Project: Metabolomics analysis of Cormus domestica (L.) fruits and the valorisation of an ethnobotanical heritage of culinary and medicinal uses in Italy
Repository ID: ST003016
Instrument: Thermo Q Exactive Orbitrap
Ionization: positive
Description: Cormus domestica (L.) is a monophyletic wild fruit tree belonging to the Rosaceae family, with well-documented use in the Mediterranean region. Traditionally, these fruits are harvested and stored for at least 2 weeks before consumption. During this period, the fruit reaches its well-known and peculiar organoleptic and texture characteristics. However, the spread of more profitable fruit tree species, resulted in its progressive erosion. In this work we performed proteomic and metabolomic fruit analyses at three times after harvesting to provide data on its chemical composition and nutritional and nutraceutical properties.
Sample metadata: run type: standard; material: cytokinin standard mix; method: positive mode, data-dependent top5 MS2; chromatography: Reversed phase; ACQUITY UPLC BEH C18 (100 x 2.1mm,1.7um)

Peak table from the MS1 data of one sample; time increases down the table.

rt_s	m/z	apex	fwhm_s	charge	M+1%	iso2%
617	107.9597	2.1e5	10	-	-	-
618	257.1898	1.5e6	4	-	-	-
618	380.3368	1.5e6	4	1	21	-
618	363.3102	1.0e6	4	-	-	-
618	195.1226	6.1e5	6	-	-	-
618	311.1978	4.5e5	5	-	-	-
618	407.3363	4.3e5	5	-	-	-
618	176.9881	3.4e5	49	-	-	-
618	144.1381	2.6e5	9	-	-	-
618	210.9365	2.1e5	10	-	-	-
619	688.5205	4.9e5	3	-	-	-
619	451.3627	4.5e5	5	-	-	-
619	399.7810	3.6e5	4	-	-	-
619	108.9260	2.5e5	150	-	-	-
619	135.9997	2.4e5	59	-	-	-
619	127.0742	2.0e5	9	-	-	-
619	157.1222	1.9e5	14	-	-	-
620	600.4678	1.3e6	5	1	36	-
620	323.2192	1.2e6	6	-	-	-
620	644.4940	7.7e5	5	-	-	-
620	358.2325	3.9e5	3	-	-	-
620	421.7940	3.8e5	3	-	-	-
620	424.2715	3.1e5	4	-	-	-
620	649.4496	1.3e6	6	1	27	-
620	693.4756	6.9e5	6	-	-	-
620	380.2456	6.4e5	6	2	39	-
620	402.2585	5.9e5	5	-	-	-
620	737.5015	3.3e5	4	-	-	-
620	495.3892	2.9e5	3	-	-	-
620	85.0759	2.4e5	9	-	-	-
620	230.9661	2.3e5	11	-	-	-
620	267.1718	2.3e5	3	-	-	-
620	130.0555	2.2e5	12	-	-	-
620	174.9823	2.1e5	20	-	-	-
620	172.9708	2.0e5	12	-	-	-
620	133.0293	2.0e5	15	-	-	-
621	165.9868	3.3e5	11	-	-	-
621	143.0351	2.5e5	19	-	-	-
621	216.9993	2.5e5	73	-	-	-
621	249.1094	2.2e5	19	-	-	-
621	131.0014	2.1e5	25	-	-	-
621	135.9925	2.1e5	8	-	-	-
621	252.9605	2.0e5	26	-	-	-
622	179.0703	1.0e6	5	-	-	-
622	277.2137	8.6e5	4	-	-	-
622	161.0595	7.5e5	4	-	-	-
622	443.2048	6.9e5	4	-	-	-
622	349.2137	6.4e5	8	-	-	-
622	291.1951	5.8e5	5	-	-	-
622	356.3157	3.2e5	6	-	-	-
622	153.0909	2.2e5	32	-	-	-
623	425.2870	1.5e6	3	-	-	-
623	421.3398	1.0e6	3	-	-	-
623	149.0066	5.6e5	20	-	-	-
623	345.2998	3.6e5	5	-	-	-
623	327.2891	3.2e5	6	-	-	-
624	295.2629	1.5e6	7	1	20	-
624	141.0909	2.9e5	41	-	-	-
624	257.1355	2.3e5	5	-	-	-
624	190.9793	2.0e5	6	-	-	-
624	115.0388	1.9e5	4	-	-	-
625	439.2664	7.4e5	3	-	-	-
625	351.2294	7.2e5	4	-	-	-
625	319.2840	5.8e5	4	-	-	-
625	487.2307	4.3e5	3	-	-	-
625	271.2055	4.1e5	4	-	-	-
625	263.2367	3.3e5	8	-	-	-
625	165.9876	3.1e5	11	-	-	-
625	83.0854	2.5e5	7	-	-	-
627	267.2293	1.6e6	8	-	-	-
627	335.2216	1.2e6	3	-	-	-
627	309.2401	9.7e5	3	-	-	-
627	116.9901	4.6e5	20	-	-	-
627	379.2815	3.5e5	5	-	-	-
627	94.0650	2.6e5	17	-	-	-
627	153.0520	2.2e5	10	-	-	-
628	353.2086	4.8e5	6	-	-	-
628	360.3106	3.5e5	4	-	-	-
628	302.2453	1.4e6	3	-	-	-
628	280.2634	6.6e5	3	-	-	-
628	215.0885	1.9e5	6	-	-	-
629	559.1310	7.9e5	2	-	-	-
629	107.0702	7.2e5	6	-	-	-
629	327.2293	5.1e5	6	-	-	-
629	87.0440	2.2e5	11	-	-	-
630	151.0963	1.4e6	5	-	-	-
630	387.2532	1.1e6	6	2	39	-
630	409.2666	8.4e5	5	-	-	-
630	365.2401	6.3e5	5	-	-	-
630	333.2998	5.4e5	3	-	-	-
630	406.7888	5.0e5	6	-	-	-
630	751.5174	4.9e5	5	1	45	-
630	239.1487	4.6e5	6	-	-	-
630	384.7757	4.1e5	4	-	-	-
630	457.3131	3.8e5	5	-	-	-
630	746.5619	3.5e5	4	-	-	-
630	89.0595	3.2e5	4	-	-	-
630	159.9901	2.7e5	268	-	-	-
630	168.9473	2.7e5	166	-	-	-
630	382.8724	2.3e5	10	-	-	-
630	127.0743	2.2e5	8	-	-	-
631	277.2137	1.4e6	3	-	-	-
631	658.5096	1.3e6	6	1	41	-
631	707.4911	1.2e6	6	1	45	-
631	195.1225	1.0e6	5	-	-	-
631	421.3521	8.7e5	5	-	-	-
631	369.2609	7.3e5	4	-	-	-
631	702.5359	6.7e5	6	-	-	-
631	413.2863	4.8e5	6	-	-	-
631	378.3573	4.8e5	4	-	-	-
631	619.3093	4.8e5	3	-	-	-
631	325.2131	3.2e5	4	-	-	-
631	347.2555	3.0e5	6	-	-	-
631	104.1068	2.6e5	44	-	-	-
631	289.2736	2.5e5	4	-	-	-
631	225.1455	2.1e5	16	-	-	-
632	177.9774	2.6e5	21	-	-	-
632	367.2454	2.5e5	27	-	-	-
632	252.9605	2.1e5	8	-	-	-
632	165.0911	5.5e5	3	-	-	-
632	381.2971	2.7e5	4	-	-	-
632	161.0959	2.2e5	8	-	-	-
632	144.1381	2.1e5	9	-	-	-
632	174.9820	2.1e5	6	-	-	-
633	523.3601	3.8e5	5	-	-	-
633	143.0357	2.8e5	13	-	-	-
633	215.0523	2.5e5	33	-	-	-
633	157.0018	2.2e5	6	-	-	-
633	408.9186	2.0e5	3	-	-	-
634	405.2033	6.0e5	8	-	-	-
634	371.2317	4.0e5	4	-	-	-
634	167.0674	2.2e5	10	-	-	-
634	151.1115	2.1e5	10	-	-	-
635	499.1278	3.8e5	3	-	-	-
635	283.1513	2.7e5	7	-	-	-
635	374.8586	2.7e5	15	-	-	-
635	286.9588	2.4e5	6	-	-	-
635	137.0959	2.0e5	5	-	-	-
636	383.2766	5.2e5	5	-	-	-
636	131.0014	2.2e5	9	-	-	-
636	371.1624	5.3e5	10	-	-	-
636	165.9878	3.0e5	26	-	-	-
636	113.1072	1.8e5	5	-	-	-
637	339.2505	1.2e6	6	-	-	-
637	339.1575	6.3e5	6	-	-	-
637	126.9812	2.6e5	5	-	-	-
637	135.9997	2.2e5	6	-	-	-
638	282.2215	1.4e6	4	1	32	-
638	329.2449	5.0e5	7	-	-	-
638	271.1514	2.7e5	6	-	-	-
638	82.9447	2.3e5	18	-	-	-
638	133.0292	1.9e5	6	-	-	-
639	203.0426	1.9e5	4	-	-	-
640	295.2630	9.0e5	4	-	-	-
640	537.3758	8.4e5	5	-	-	-
640	313.2735	8.4e5	5	-	-	-
640	281.2452	6.7e5	6	-	-	-
640	295.2242	4.6e5	5	-	-	-
640	304.9333	2.8e5	25	-	-	-
640	351.2867	2.5e5	7	-	-	-
640	124.0391	2.3e5	6	-	-	-
640	249.1095	2.0e5	6	-	-	-
640	149.0070	7.0e5	20	-	-	-
640	394.2613	6.5e5	5	-	-	-
640	416.2741	4.5e5	4	-	-	-
640	278.9702	2.7e5	30	-	-	-
640	179.0693	2.5e5	7	-	-	-
640	237.0739	2.2e5	10	-	-	-
640	287.1325	2.2e5	6	-	-	-
641	584.4728	1.3e6	6	-	-	-
641	677.4806	1.1e6	6	1	39	-
641	672.5253	5.0e5	6	-	-	-
641	721.5067	5.0e5	5	-	-	-
641	361.2708	3.5e5	3	-	-	-
641	135.9925	2.5e5	10	-	-	-
642	408.3681	1.4e6	6	-	-	-
642	151.0963	7.5e5	5	-	-	-
642	364.3418	7.3e5	6	-	-	-
642	391.3414	6.1e5	6	-	-	-
642	106.0404	2.4e5	24	-	-	-
642	85.0759	2.3e5	13	-	-	-
643	628.4990	7.6e5	6	1	47	-
643	245.0505	3.3e5	17	-	-	-
643	372.2480	3.1e5	4	-	-	-
644	161.0959	1.4e6	2	-	-	-
644	141.9584	1.4e6	29	-	-	-
644	265.1797	1.3e6	3	-	-	-
644	177.0911	6.0e5	3	-	-	-
644	273.1459	5.9e5	2	-	-	-
644	716.5512	3.2e5	5	-	-	-
644	165.9848	1.8e5	9	-	-	-
644	293.2473	6.8e5	6	-	-	-
644	585.4766	4.2e5	5	-	-	-
644	389.3969	2.8e5	10	-	-	-
644	169.1224	2.3e5	17	-	-	-
645	241.1044	2.6e5	29	-	-	-
645	262.9923	2.6e5	17	-	-	-
645	109.0284	2.3e5	6	-	-	-
645	285.1308	2.2e5	19	-	-	-
645	214.9173	2.1e5	6	-	-	-
